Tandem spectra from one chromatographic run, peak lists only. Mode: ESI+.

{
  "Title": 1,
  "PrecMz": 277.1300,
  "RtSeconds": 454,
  "mz": [231.2128,133.1021,259.2085,249.2240,149.0250,147.1178,179.1082,235.1712,221.1211,161.1341],
  "y": [10000,5109,4912,4059,3758,2387,2378,1894,1729,1568]
}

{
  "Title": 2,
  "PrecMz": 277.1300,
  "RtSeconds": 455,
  "mz": [231.1800,259.3073,203.0368,179.1151,260.2469,245.2421,149.0912,249.1917,221.2025,205.2086],
  "y": [10000,6895,4255,2311,2294,1057,1055,1008,999,989]
}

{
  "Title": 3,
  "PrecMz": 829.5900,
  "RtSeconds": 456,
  "mz": [811.3965,219.1779,820.5669,706.1041,812.5048,745.0587,536.7163,433.3095,756.2708,688.5161],
  "y": [10000,5825,3125,2539,2277,2263,1793,1294,1260,1155]
}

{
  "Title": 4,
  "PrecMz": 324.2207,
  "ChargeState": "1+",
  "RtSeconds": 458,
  "mz": [297.0125,128.9554,313.0063,227.0398,301.2286,143.9308,133.0315,145.9875,154.8019,102.9969],
  "y": [10000,8065,6726,3763,3644,3516,3488,3458,3268,3025]
}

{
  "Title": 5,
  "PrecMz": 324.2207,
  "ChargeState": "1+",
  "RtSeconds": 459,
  "mz": [279.1754,306.2730,307.2517,212.1033,264.2245,268.2501,282.1506,296.0173,197.0396,109.0884],
  "y": [10000,8105,3125,1271,1169,1088,897,813,669,653]
}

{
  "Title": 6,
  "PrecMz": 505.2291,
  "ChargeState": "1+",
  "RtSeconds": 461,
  "mz": [108.0456,109.0482,391.0994,205.1019,263.7409,444.4688,410.0655,121.0311],
  "y": [10000,757,569,494,466,457,434,382]
}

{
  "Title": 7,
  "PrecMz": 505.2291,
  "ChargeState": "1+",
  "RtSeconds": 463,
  "mz": [488.3991,505.2219,486.6700,487.3462,496.1255,460.0910,460.9081,497.4259,442.2796,462.3407],
  "y": [10000,9160,4709,4534,2673,2137,1755,1748,1625,1504]
}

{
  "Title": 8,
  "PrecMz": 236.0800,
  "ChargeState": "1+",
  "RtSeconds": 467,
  "mz": [219.0497,194.0251,193.0221,124.0884,130.9229],
  "y": [10000,6602,3012,2174,1337]
}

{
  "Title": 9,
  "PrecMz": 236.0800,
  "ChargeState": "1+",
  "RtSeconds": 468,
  "mz": [219.0800,195.0375,218.2360,193.0260,176.0793,194.0999,208.2140,217.0791],
  "y": [10000,2644,1089,748,714,695,626,468]
}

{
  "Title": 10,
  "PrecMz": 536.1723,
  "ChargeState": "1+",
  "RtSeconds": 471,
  "mz": [299.0647,415.0408,149.0462,281.0539,344.9799,167.0571,359.0312,223.0656,239.0974,221.0862],
  "y": [10000,4993,4817,4260,2114,2106,1804,1074,842,671]
}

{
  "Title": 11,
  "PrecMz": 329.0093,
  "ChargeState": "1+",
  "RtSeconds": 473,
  "mz": [98.9852,174.9940,268.2661,176.9906],
  "y": [10000,1617,1451,640]
}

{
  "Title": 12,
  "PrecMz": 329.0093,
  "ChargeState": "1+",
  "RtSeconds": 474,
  "mz": [252.9614,251.0034,268.2429,175.0432,311.1964,177.0506,269.1944,320.7398],
  "y": [10000,5791,1437,1154,1129,435,376,355]
}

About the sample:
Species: Mus musculus
Mass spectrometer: LTQ Orbitrap Velos
Preparation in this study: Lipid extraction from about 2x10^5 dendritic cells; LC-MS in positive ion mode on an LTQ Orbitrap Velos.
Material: dendritic cells
Treatment: West Nile virus wild type (WNV-NY)
Time: 8 h
Method: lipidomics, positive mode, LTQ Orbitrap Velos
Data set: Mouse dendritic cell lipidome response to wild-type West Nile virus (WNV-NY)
